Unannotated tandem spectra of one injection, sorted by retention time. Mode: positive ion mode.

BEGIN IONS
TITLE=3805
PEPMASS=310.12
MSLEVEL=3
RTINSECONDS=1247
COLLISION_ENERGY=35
119.9892 2
165.9707 14
178.1005 10
232.3224 2
264.1013 17
281.9384 16
292.1272 100
END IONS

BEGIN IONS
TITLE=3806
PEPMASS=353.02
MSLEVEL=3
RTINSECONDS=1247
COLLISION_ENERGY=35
190.1300 11
191.0833 3
209.0037 24
263.2162 3
280.0815 41
298.9021 6
318.3076 13
335.1576 100
336.1174 71
END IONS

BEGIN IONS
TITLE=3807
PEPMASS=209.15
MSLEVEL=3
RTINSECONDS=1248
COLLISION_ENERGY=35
136.0599 2
191.9841 100
END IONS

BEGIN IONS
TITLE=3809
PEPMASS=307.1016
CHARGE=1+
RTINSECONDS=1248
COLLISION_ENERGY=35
126.9849 6
144.9317 14
160.9935 2
162.9972 7
180.9490 4
191.0124 2
198.8774 6
202.9904 3
205.0668 4
210.9248 4
216.9867 4
219.0341 3
224.8481 7
229.1727 8
241.0691 8
243.0699 7
246.0139 4
247.0297 5
253.1436 4
258.9385 4
260.9682 15
264.7400 4
271.1054 32
277.0536 2
278.9936 7
288.9487 100
END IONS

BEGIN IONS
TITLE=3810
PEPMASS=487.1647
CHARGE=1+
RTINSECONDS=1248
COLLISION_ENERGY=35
144.9090 3
162.9778 8
222.9918 5
253.1181 4
271.0446 3
275.9906 4
276.9611 7
288.9254 42
307.1664 8
323.0746 3
324.9729 100
355.3858 3
376.3942 5
409.3567 2
450.9664 9
456.7418 5
457.3972 4
468.7341 20
469.4312 9
470.1040 2
478.1602 11
END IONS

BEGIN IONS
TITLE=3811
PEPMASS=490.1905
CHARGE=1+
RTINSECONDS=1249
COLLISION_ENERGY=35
310.2700 9
454.2208 4
472.2030 100
END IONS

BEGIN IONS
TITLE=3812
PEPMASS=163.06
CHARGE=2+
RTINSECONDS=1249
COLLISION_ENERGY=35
96.9582 8
98.8883 2
106.9175 4
114.9679 6
116.9208 63
126.9254 11
134.9048 9
144.8685 100
END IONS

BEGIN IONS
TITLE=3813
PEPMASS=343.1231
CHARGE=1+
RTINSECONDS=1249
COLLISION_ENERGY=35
127.0689 4
149.0530 2
162.9742 6
169.0439 2
180.9972 7
198.9926 21
211.0204 7
217.0296 9
241.0717 5
253.0671 8
258.9361 21
271.0028 30
271.9901 5
276.9778 6
283.0876 5
289.0173 42
289.9501 15
307.0940 20
307.9875 3
325.1098 100
325.9598 35
END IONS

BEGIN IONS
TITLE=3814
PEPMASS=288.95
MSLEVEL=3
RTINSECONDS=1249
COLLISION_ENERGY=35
96.8950 4
108.9011 3
110.7310 11
126.9185 9
142.9841 5
148.3022 22
167.0370 4
168.8532 11
175.1841 14
178.9522 4
181.0247 4
188.5567 8
199.1606 8
201.3347 4
203.0332 2
205.0320 11
211.0282 26
214.9142 2
217.0469 5
222.8442 2
224.8737 6
228.8657 15
231.2245 2
235.2258 13
240.9796 26
243.0679 12
245.2516 22
253.0872 43
258.2153 3
260.6177 23
261.4308 2
271.0978 100
END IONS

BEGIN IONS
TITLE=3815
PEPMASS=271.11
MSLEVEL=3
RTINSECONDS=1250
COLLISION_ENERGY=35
80.8589 4
123.1530 12
126.9214 36
141.0852 5
155.1290 7
161.1137 12
167.1627 6
169.0424 11
173.1981 4
176.8863 12
181.0739 24
183.1326 11
186.9453 16
199.1346 24
202.8106 13
204.9731 8
207.1082 23
211.1892 25
223.1650 15
224.8373 28
227.0301 4
235.1632 21
241.1265 19
243.0207 11
252.3354 37
253.1007 100
END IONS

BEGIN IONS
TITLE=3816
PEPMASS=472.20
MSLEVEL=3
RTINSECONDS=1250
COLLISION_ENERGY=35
166.1060 4
244.0821 3
292.2343 20
310.2149 100
444.2048 2
454.2584 15
END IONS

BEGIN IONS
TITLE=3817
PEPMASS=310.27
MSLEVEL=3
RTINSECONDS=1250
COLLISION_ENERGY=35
119.8204 3
132.0739 3
166.0378 11
178.1317 5
185.1309 9
207.9796 2
264.2088 25
282.1050 29
292.1619 100
END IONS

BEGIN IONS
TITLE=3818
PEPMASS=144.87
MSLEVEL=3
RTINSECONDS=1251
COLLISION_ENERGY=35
68.9208 6
84.8701 14
87.0992 9
98.9593 21
102.7724 4
108.6662 4
126.9748 100
END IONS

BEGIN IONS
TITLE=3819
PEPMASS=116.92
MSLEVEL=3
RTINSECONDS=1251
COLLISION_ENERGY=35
59.0648 5
69.0087 40
70.9131 21
72.7866 4
98.8868 100
END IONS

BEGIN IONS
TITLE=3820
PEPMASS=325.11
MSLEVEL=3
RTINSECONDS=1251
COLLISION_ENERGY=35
109.2048 3
144.9915 5
162.9283 8
168.9849 7
179.2548 9
180.8110 5
181.4124 26
185.0038 3
198.8542 8
203.0097 4
209.0967 5
217.0401 17
225.2848 6
229.0768 9
235.0527 2
238.4346 7
240.5928 2
247.2282 18
253.2239 20
258.8857 26
270.9111 53
277.0954 39
283.4453 9
289.0364 31
295.0000 10
297.2470 6
307.1197 100
END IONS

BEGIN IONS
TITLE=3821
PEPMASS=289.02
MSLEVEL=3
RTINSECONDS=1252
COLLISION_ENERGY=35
109.1203 39
122.9600 34
127.0560 80
150.8270 54
207.2939 13
223.2011 39
224.8158 26
235.1676 25
252.9759 20
271.2916 100
END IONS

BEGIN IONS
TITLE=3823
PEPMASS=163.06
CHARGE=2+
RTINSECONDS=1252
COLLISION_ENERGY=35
60.8239 2
84.9850 5
95.0656 10
96.8054 3
98.9608 5
103.0154 3
107.0616 4
114.9297 15
116.9754 68
126.9349 9
132.9410 2
134.9628 58
145.0103 100
END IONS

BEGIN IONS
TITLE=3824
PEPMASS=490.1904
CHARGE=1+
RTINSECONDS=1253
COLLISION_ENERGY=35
310.2261 12
454.2065 4
472.2177 100
END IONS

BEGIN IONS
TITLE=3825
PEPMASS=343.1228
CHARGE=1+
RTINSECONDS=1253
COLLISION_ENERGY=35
165.1198 2
178.0153 2
181.1077 7
192.9212 4
199.0504 9
211.0631 6
211.8573 7
216.9934 14
224.9916 3
228.7379 15
234.7694 7
241.3064 2
243.2094 3
251.1407 6
253.0437 11
259.0239 27
259.9915 5
271.1612 27
272.2177 12
277.0567 6
281.1083 9
288.3336 10
288.9618 36
289.7551 10
294.9147 8
307.0649 46
307.9584 5
325.0249 100
326.0977 59
END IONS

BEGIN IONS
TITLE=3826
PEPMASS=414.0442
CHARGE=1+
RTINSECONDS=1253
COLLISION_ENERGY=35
293.9890 15
305.9417 2
324.0502 100
378.0121 3
395.3675 4
396.0377 15
END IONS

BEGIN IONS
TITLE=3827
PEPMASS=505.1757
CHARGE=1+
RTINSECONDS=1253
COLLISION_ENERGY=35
201.1474 5
218.1556 5
276.1556 4
277.2448 4
283.1852 2
288.3207 6
301.0398 5
306.1380 6
307.0185 11
324.9630 14
342.1383 12
343.3541 6
354.3052 3
362.9890 4
376.0938 5
388.1555 6
407.1608 5
414.4971 24
420.2034 5
424.0808 13
443.3975 4
450.4318 14
451.5230 4
468.3083 10
469.1554 15
486.3070 39
487.2985 100
END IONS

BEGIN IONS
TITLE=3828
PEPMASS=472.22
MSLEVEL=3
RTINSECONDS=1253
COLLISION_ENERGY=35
166.1514 3
264.1548 3
282.3155 3
292.1890 18
310.2021 100
406.1772 2
444.1586 3
454.2018 16
END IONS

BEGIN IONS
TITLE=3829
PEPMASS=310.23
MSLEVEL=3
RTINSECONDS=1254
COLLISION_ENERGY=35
144.2614 2
166.0663 20
177.9482 8
244.4589 3
264.1079 22
282.2119 38
292.1841 100
END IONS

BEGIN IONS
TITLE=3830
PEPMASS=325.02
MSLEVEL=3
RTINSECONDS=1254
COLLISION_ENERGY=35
149.1183 14
178.9176 9
186.8125 14
216.7115 5
225.1072 6
228.7434 22
243.1096 6
244.2755 25
249.0805 5
252.9948 8
265.1172 6
271.0523 86
277.3046 38
279.1945 29
288.8531 61
295.2339 5
306.9346 100
END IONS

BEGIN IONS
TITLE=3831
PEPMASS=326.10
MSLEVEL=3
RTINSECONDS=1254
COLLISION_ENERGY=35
126.9533 11
162.9906 36
217.7932 17
226.0123 24
289.9767 100
END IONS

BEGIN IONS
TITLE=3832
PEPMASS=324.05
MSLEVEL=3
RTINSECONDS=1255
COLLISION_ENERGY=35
185.9709 10
198.0437 2
203.9053 5
216.0165 5
227.7529 7
231.9810 2
233.9902 76
239.9132 17
245.9166 3
247.0574 2
252.0363 11
258.0647 5
264.0277 8
269.9541 24
288.0374 100
305.9688 45
END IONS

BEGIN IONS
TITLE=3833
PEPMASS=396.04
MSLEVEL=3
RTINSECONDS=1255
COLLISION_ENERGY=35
158.8166 30
177.8727 10
233.3452 7
234.0718 23
236.1263 18
255.1070 9
261.9885 14
305.0155 7
320.0098 15
322.0739 10
329.8665 13
335.6363 4
352.5967 12
353.2378 45
354.8416 76
359.3571 11
360.3316 66
365.8090 56
368.1036 20
378.2694 100
END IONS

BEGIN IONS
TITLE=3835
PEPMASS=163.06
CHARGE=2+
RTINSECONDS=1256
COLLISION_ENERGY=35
84.9117 4
96.8887 4
98.8922 2
106.9874 3
114.9406 10
116.9610 77
126.7711 15
134.9507 24
144.8851 100
END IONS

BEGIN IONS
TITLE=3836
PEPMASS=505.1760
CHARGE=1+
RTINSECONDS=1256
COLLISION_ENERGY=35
147.9464 3
163.2086 2
219.2164 5
230.0902 3
252.2533 7
263.1629 3
271.3284 4
277.1234 19
289.2498 6
306.1419 9
307.1057 20
325.1320 10
342.2681 2
343.1088 21
343.9710 3
351.0858 4
354.2092 7
359.2892 5
361.2998 8
363.0020 34
376.0414 4
378.1707 10
379.2809 13
405.2748 5
413.3948 3
415.1875 17
416.1805 21
422.2431 4
446.3675 5
461.4024 12
469.1266 34
477.4234 8
487.2993 100
488.4229 23
496.2383 23
497.0282 3
END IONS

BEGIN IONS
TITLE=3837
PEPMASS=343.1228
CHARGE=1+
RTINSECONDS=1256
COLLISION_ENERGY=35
163.8757 2
180.9469 5
187.0769 3
199.1133 10
205.0301 2
217.1141 8
228.9285 5
240.8416 2
247.8885 3
252.9549 16
259.1368 14
271.1040 16
277.1840 5
288.2411 8
289.1075 32
290.0137 11
295.1100 3
299.1757 2
307.0875 21
325.0652 100
326.0367 38
END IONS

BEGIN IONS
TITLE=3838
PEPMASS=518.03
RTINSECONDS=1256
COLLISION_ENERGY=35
255.7902 2
285.9385 4
315.8053 10
316.9757 4
337.3871 5
338.1310 100
358.0403 11
375.9001 78
427.8021 3
481.8312 2
498.9395 7
499.7608 82
END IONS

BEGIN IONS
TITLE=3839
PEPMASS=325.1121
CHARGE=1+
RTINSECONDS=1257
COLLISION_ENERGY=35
126.9425 2
127.8603 2
146.8116 3
162.8162 5
164.8254 5
174.8711 5
183.1479 6
216.9128 2
218.0641 4
218.9693 4
230.2501 2
233.2734 4
234.8779 3
251.0470 5
253.0850 6
254.9119 9
258.9020 5
260.0324 5
261.0085 9
263.1226 3
271.1168 11
272.9443 27
281.0615 7
288.8217 15
291.0790 100
292.0969 7
299.2589 5
309.1122 59
310.2443 2
END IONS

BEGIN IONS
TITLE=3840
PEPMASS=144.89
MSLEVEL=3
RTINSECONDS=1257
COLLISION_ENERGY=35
71.0332 8
84.9502 28
99.0426 27
109.0717 8
127.0272 100
END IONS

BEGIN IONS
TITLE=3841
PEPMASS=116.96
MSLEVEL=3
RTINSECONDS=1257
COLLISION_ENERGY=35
59.0094 7
68.9651 20
71.0128 2
72.8426 10
81.2050 10
98.9799 100
END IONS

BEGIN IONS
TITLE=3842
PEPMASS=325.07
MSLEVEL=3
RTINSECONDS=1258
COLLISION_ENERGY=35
168.9185 40
171.1352 39
198.4217 100
221.2115 24
223.4978 14
251.2893 30
271.2881 32
276.9207 78
279.3717 35
283.0553 81
295.0564 27
297.1505 77
307.1995 69
END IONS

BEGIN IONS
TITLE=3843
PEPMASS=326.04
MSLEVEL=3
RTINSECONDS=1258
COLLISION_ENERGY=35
272.0160 100
280.1096 45
END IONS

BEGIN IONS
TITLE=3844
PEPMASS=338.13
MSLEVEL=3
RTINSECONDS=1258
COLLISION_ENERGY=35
196.8915 2
201.4018 5
207.8688 3
214.0580 100
231.7899 6
238.0919 3
256.0899 3
263.2292 4
280.8961 6
291.0703 11
292.3284 5
309.0912 63
320.0637 40
END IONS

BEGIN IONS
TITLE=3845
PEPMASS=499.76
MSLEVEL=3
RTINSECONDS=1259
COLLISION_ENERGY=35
176.1828 9
299.3109 12
338.0257 100
351.3460 6
357.9477 10
434.5753 5
445.3427 12
446.0725 3
455.3863 6
463.1402 5
468.6489 13
481.2583 20
482.5733 11
END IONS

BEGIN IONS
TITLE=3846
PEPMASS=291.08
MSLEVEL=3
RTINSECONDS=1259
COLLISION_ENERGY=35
243.1514 37
252.8181 100
262.2393 21
267.0021 50
END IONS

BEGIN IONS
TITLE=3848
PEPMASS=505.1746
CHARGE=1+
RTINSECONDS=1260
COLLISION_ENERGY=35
145.0459 3
243.1679 5
259.1679 5
289.1843 3
308.9579 7
325.2670 15
334.2067 23
343.1517 11
359.7856 7
361.0707 10
362.1650 9
363.0427 5
375.4315 2
379.3320 7
381.0588 16
382.1137 4
414.9310 3
450.6906 3
469.1960 18
486.3005 24
487.2859 100
488.3432 11
END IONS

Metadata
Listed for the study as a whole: food metagenome, blank sample
MS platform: LTQ-FT (Thermo Fisher Scientific)
Run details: organism: food metagenome; food: Honey
Title: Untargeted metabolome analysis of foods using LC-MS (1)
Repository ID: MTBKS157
